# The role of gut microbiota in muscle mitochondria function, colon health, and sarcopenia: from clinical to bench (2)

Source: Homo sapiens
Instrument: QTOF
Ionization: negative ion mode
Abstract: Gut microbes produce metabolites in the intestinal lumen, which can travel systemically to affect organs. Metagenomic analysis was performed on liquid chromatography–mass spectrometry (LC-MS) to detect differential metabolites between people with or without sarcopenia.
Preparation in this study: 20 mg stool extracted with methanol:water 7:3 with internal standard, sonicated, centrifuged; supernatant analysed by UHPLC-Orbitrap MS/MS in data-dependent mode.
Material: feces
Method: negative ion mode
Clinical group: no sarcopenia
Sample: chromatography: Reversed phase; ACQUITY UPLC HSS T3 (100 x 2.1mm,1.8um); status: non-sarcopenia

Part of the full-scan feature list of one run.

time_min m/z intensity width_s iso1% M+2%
4.93 331.166 4.5e2 2 - -
4.93 399.169 3.8e2 2 - -
4.94 175.046 1.2e3 5 - -
4.94 203.060 1.1e3 3 - -
4.94 597.989 9.8e2 3 - -
4.94 1027.456 9.0e2 3 68 46
4.94 495.107 8.8e2 3 - -
4.94 897.285 7.6e2 2 - -
4.94 562.013 7.6e2 3 - -
4.94 557.096 6.8e2 3 - -
4.94 564.010 6.8e2 3 - -
4.94 195.081 5.5e2 3 - -
4.94 519.151 5.5e2 3 - -
4.94 351.127 4.7e2 3 - -
4.94 127.007 3.1e2 4 - -
4.94 497.104 5.8e2 3 - -
4.94 537.075 4.9e2 3 - -
4.94 538.107 4.6e2 2 - -
4.94 379.132 4.4e2 3 - -
4.94 205.056 3.7e2 2 - -
4.94 559.095 3.6e2 3 - -
4.95 147.002 7.6e2 4 - -
4.95 195.003 3.8e2 3 - -
4.96 214.002 1.9e3 4 - -
4.96 450.023 1.1e3 4 - -
4.96 391.179 3.4e2 10 - -
4.96 155.038 2.8e2 3 - -
4.97 466.049 1.9e3 4 20 -
4.97 889.283 1.4e3 2 45 66
4.97 804.190 1.2e3 3 - -
4.97 536.321 9.2e2 3 - -
4.98 499.116 1.0e3 3 - -
4.98 495.258 8.8e2 4 - -
4.98 514.123 8.5e2 3 - -
4.98 806.189 6.3e2 2 - -
4.98 903.263 6.2e2 2 - -
4.98 391.269 3.9e2 2 - -
4.99 549.095 1.2e3 3 29 40
4.99 565.321 1.1e3 11 - -
4.99 429.120 5.9e2 3 - -
4.99 467.122 5.6e2 4 - -
4.99 552.070 4.8e2 3 - -
4.99 571.077 3.6e2 2 - -
5.00 579.940 4.3e2 2 - -
5.00 449.883 2.8e2 3 - -
5.01 391.870 1.4e3 4 - -
5.01 241.014 7.6e2 4 - -
5.01 447.886 3.9e2 3 - -
5.02 255.066 8.6e2 3 - -
5.02 439.083 6.4e2 3 - -
5.02 498.129 4.1e2 2 - -
5.02 94.981 3.8e2 21 - -
5.02 385.881 3.7e2 3 - -
5.03 238.078 1.2e3 13 34 -
5.03 501.214 8.9e2 4 - -
5.03 605.297 3.8e2 9 - -
5.04 201.113 1.8e3 3 - -
5.04 419.182 8.3e2 3 - -
5.04 443.256 6.5e2 3 - -
5.04 257.166 3.2e2 7 - -
5.04 194.956 2.9e2 4 - -
5.04 369.910 2.8e2 3 - -
5.04 335.149 8.1e2 3 - -
5.04 386.172 5.0e2 4 - -
5.04 413.165 3.6e2 3 - -
5.05 186.056 1.0e3 3 - -
5.05 285.040 5.0e2 6 - -
5.05 247.154 3.5e2 10 - -
5.05 357.190 2.9e2 4 - -
5.06 187.051 8.1e2 3 - -
5.06 449.112 6.9e2 3 - -
5.06 142.066 5.8e2 3 - -
5.06 283.024 5.7e2 6 - -
5.06 173.083 3.2e2 8 - -
5.06 117.929 2.5e2 9 - -
5.07 481.206 4.6e2 3 - -
5.07 201.888 3.1e2 2 - -
5.08 193.087 1.8e3 3 - -
5.08 383.153 1.1e3 4 - -
5.08 227.129 6.1e2 28 - -
5.08 195.933 5.9e2 20 - -
5.08 435.179 3.7e2 2 - -
5.09 198.907 4.2e2 21 - -
5.09 1036.992 3.2e2 11 - -
5.09 223.840 6.3e2 45 - -
5.09 273.170 4.1e2 2 - -
5.10 532.125 4.7e2 3 - -
5.10 213.112 4.4e2 11 - -
5.10 211.947 2.9e2 9 - -
5.11 166.023 7.1e2 3 - -
5.11 463.305 4.9e2 3 - -
5.12 539.097 1.7e3 3 22 -
5.12 450.296 8.2e2 11 - -
5.12 443.256 6.2e2 4 - -
5.12 136.013 5.9e2 3 - -
5.12 572.214 4.6e2 3 - -
5.13 509.219 8.3e2 2 33 -
5.13 443.173 4.5e2 5 - -
5.14 376.102 1.0e3 4 - -
5.14 313.108 9.4e2 4 - -
